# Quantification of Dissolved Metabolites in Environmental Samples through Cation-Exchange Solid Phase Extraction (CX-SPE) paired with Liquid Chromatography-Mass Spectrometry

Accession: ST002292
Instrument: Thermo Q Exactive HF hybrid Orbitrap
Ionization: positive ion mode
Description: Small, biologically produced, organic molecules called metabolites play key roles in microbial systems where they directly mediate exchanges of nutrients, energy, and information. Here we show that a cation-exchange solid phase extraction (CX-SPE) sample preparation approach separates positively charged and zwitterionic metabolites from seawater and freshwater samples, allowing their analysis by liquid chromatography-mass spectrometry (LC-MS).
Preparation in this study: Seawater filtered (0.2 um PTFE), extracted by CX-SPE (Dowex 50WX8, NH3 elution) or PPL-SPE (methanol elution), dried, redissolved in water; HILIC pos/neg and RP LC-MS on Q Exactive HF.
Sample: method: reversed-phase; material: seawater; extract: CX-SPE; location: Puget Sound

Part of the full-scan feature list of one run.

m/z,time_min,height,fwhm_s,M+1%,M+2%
237.032,0.96,1.2e5,5,-,-
97.515,0.96,8.6e4,9,-,-
233.100,0.96,8.5e4,2,-,-
160.987,0.96,8.3e4,5,-,-
208.133,0.97,2.1e5,4,-,-
100.040,0.97,1.4e5,4,-,-
195.959,0.97,1.4e5,4,-,-
167.964,0.97,1.1e5,27,-,-
298.042,0.97,1.0e5,5,-,-
100.510,0.97,1.0e5,16,-,-
173.020,0.97,9.4e4,1,-,-
171.035,0.97,7.7e4,22,-,-
149.060,0.97,7.5e4,8,-,-
162.033,0.97,7.5e4,1,-,-
130.526,0.97,7.3e4,4,-,-
204.961,0.97,7.2e4,1,-,-
185.129,0.97,6.6e4,3,-,-
339.069,0.97,3.3e5,7,-,-
218.975,0.97,2.8e5,4,-,-
188.564,0.97,2.2e5,21,-,-
149.953,0.97,1.7e5,27,-,-
149.941,0.97,1.2e5,5,-,-
279.031,0.97,7.6e4,5,-,-
187.144,0.97,7.3e4,2,-,-
155.993,0.97,6.9e4,3,-,-
220.155,0.97,6.6e4,2,-,-
147.055,0.98,3.4e5,2,-,-
152.107,0.98,2.5e5,3,-,-
255.944,0.98,2.3e5,4,-,-
185.024,0.98,2.0e5,7,-,-
147.031,0.98,1.8e5,13,-,-
337.017,0.98,9.9e4,3,-,-
170.973,0.98,9.9e4,11,-,-
260.002,0.98,8.3e4,4,-,-
236.985,0.98,8.3e4,7,-,-
296.971,0.98,7.8e4,3,-,-
169.960,0.98,7.0e4,28,-,-
117.960,0.98,6.9e4,8,-,-
169.097,0.98,3.8e5,4,-,-
150.014,0.98,3.4e5,155,-,-
165.055,0.98,2.1e5,3,-,-
132.004,0.98,1.3e5,143,-,-
184.003,0.98,1.3e5,5,-,-
156.984,0.98,9.6e4,4,-,-
92.523,0.98,8.1e4,4,-,-
319.054,0.98,6.5e4,1,-,-
136.076,0.99,3.9e5,4,-,-
167.549,0.99,2.9e5,28,-,-
162.008,0.99,1.7e5,23,-,-
129.979,0.99,1.7e5,26,-,-
230.048,0.99,1.5e5,3,-,-
195.992,0.99,1.3e5,2,-,-
136.051,0.99,1.2e5,2,-,-
232.929,0.99,1.1e5,3,-,-
174.954,0.99,9.3e4,6,-,-
237.001,0.99,9.1e4,21,-,-
218.012,0.99,9.0e4,2,-,-
131.930,0.99,8.2e4,144,-,-
119.050,0.99,8.2e4,2,-,-
147.044,0.99,7.5e4,2,-,-
159.113,0.99,1.1e5,4,-,-
186.185,0.99,1.0e5,35,-,-
350.012,0.99,6.9e4,2,-,-
123.081,1.00,2.1e5,3,-,-
151.950,1.00,9.5e4,22,-,-
166.073,1.00,9.3e4,2,-,-
231.995,1.00,7.5e4,7,-,-
156.066,1.00,3.6e5,3,-,-
222.113,1.00,3.2e5,3,-,-
261.145,1.00,3.0e5,4,-,-
174.124,1.00,2.9e5,2,-,-
143.068,1.00,1.9e5,2,-,-
380.023,1.00,7.4e4,3,-,-
283.129,1.00,6.9e4,8,-,-
142.086,1.01,3.4e5,9,-,-
194.081,1.01,2.0e5,3,-,-
103.076,1.01,1.1e5,2,-,-
206.093,1.01,8.2e4,2,-,-
178.086,1.01,7.4e4,6,-,-
196.061,1.01,7.3e4,5,-,-
297.108,1.01,7.0e4,3,-,-
228.033,1.01,4.5e5,2,-,-
120.056,1.01,2.1e5,2,-,-
302.488,1.01,1.8e5,4,-,-
348.050,1.01,1.6e5,4,-,-
524.996,1.01,1.4e5,4,-,-
101.071,1.01,1.4e5,3,-,-
495.058,1.01,1.3e5,4,-,-
110.522,1.01,1.2e5,6,-,-
477.980,1.01,9.4e4,3,-,-
376.005,1.01,7.4e4,3,-,-
240.948,1.01,7.1e4,3,-,-
369.007,1.02,4.6e5,4,-,-
246.965,1.02,2.4e5,5,-,-
250.108,1.02,2.2e5,4,-,-
313.991,1.02,2.0e5,4,-,-
345.991,1.02,1.9e5,4,-,-
380.000,1.02,1.7e5,4,-,-
329.019,1.02,1.6e5,4,-,-
456.075,1.02,1.5e5,4,-,-
678.989,1.02,1.4e5,4,-,-
325.034,1.02,1.4e5,4,-,-
439.048,1.02,1.4e5,4,-,-
542.022,1.02,1.4e5,3,-,-
207.090,1.02,1.3e5,3,-,-
342.945,1.02,1.3e5,4,-,-
516.968,1.02,1.2e5,4,-,-
311.493,1.02,1.0e5,3,-,-
505.951,1.02,1.0e5,4,-,-
332.002,1.02,8.8e4,4,-,-
131.547,1.02,8.5e4,3,-,-
200.092,1.02,7.8e4,11,-,-
119.090,1.02,7.5e4,119,-,-
536.084,1.02,7.3e4,3,-,-
256.155,1.02,7.2e4,3,-,-
285.145,1.02,7.1e4,4,-,-
254.103,1.02,6.7e4,3,-,-
237.124,1.02,6.6e4,5,-,-
127.087,1.02,3.0e5,2,-,-
281.975,1.02,2.8e5,4,-,-
334.978,1.02,2.7e5,5,-,-
400.038,1.02,2.0e5,3,-,-
127.076,1.02,1.5e5,5,-,-
396.969,1.02,1.2e5,5,-,-
179.082,1.02,8.2e4,7,-,-
452.960,1.02,7.8e4,4,-,-
189.060,1.02,7.7e4,6,-,-
294.980,1.02,7.3e4,4,-,-
156.077,1.02,7.1e4,2,-,-
93.045,1.03,2.8e5,2,-,-
307.024,1.03,2.6e5,4,-,-
140.071,1.03,2.3e5,4,-,-
220.028,1.03,1.5e5,4,-,-
326.994,1.03,1.1e5,4,-,-
171.102,1.03,7.9e4,7,-,-
315.958,1.03,7.5e4,4,-,-
131.118,1.03,1.2e5,3,-,-
306.003,1.03,9.7e4,4,-,-
383.971,1.03,9.4e4,4,-,-
251.103,1.03,8.9e4,9,-,-
221.093,1.03,8.6e4,3,-,-
224.494,1.03,7.7e4,4,-,-
336.974,1.03,7.1e4,4,-,-
368.021,1.03,7.0e4,4,-,-
246.109,1.03,6.9e4,4,-,-
112.040,1.04,2.2e5,4,-,-
125.060,1.04,1.7e5,10,-,-
113.071,1.04,1.3e5,3,-,-
120.039,1.04,1.2e5,4,-,-
346.968,1.04,9.7e4,4,-,-
181.061,1.04,8.3e4,6,-,-
141.034,1.04,4.1e5,2,-,-
172.097,1.04,3.3e5,4,-,-
327.980,1.04,3.1e5,4,-,-
355.977,1.04,1.3e5,5,-,-
244.118,1.04,8.8e4,5,-,-
444.004,1.04,8.6e4,3,-,-
166.073,1.04,7.7e4,2,-,-
213.278,1.04,7.5e4,3,-,-
214.906,1.04,7.1e4,3,-,-
314.950,1.04,6.8e4,4,-,-
137.071,1.05,3.1e5,2,-,-
113.024,1.05,3.1e5,3,-,-
122.547,1.05,3.1e5,9,-,-
154.050,1.05,2.9e5,3,-,-
398.022,1.05,2.0e5,2,-,-
268.104,1.05,1.6e5,2,-,-
237.054,1.05,1.5e5,5,-,-
150.055,1.05,1.4e5,3,-,-
128.037,1.05,1.3e5,3,-,-
194.045,1.05,1.2e5,4,-,-
168.138,1.05,8.9e4,11,-,-
141.055,1.05,8.3e4,11,-,-
349.962,1.05,7.3e4,3,-,-
99.045,1.06,4.7e5,4,-,-
210.008,1.06,1.1e5,3,-,-
129.055,1.06,7.5e4,2,-,-
196.028,1.06,2.1e5,3,-,-
119.031,1.06,1.3e5,3,-,-
173.071,1.07,1.8e5,3,-,-
153.041,1.07,1.1e5,2,-,-
116.529,1.07,9.2e4,3,-,-
183.149,1.07,7.7e4,4,-,-
133.086,1.07,3.0e5,3,-,-
209.102,1.07,2.5e5,3,-,-
147.056,1.07,2.3e5,1,-,-
177.112,1.07,1.8e5,3,-,-
279.076,1.07,1.6e5,2,-,-
284.188,1.07,1.4e5,2,-,-
258.080,1.07,1.3e5,2,-,-
173.012,1.07,1.3e5,3,-,-
228.160,1.07,1.1e5,6,-,-
239.103,1.07,9.7e4,7,-,-
226.129,1.07,8.9e4,3,-,-
107.523,1.07,8.1e4,3,-,-
183.989,1.07,7.6e4,14,-,-
155.993,1.07,7.3e4,9,-,-
453.070,1.08,2.4e5,2,-,-
254.160,1.08,2.3e5,3,-,-
168.066,1.08,2.2e5,2,-,-
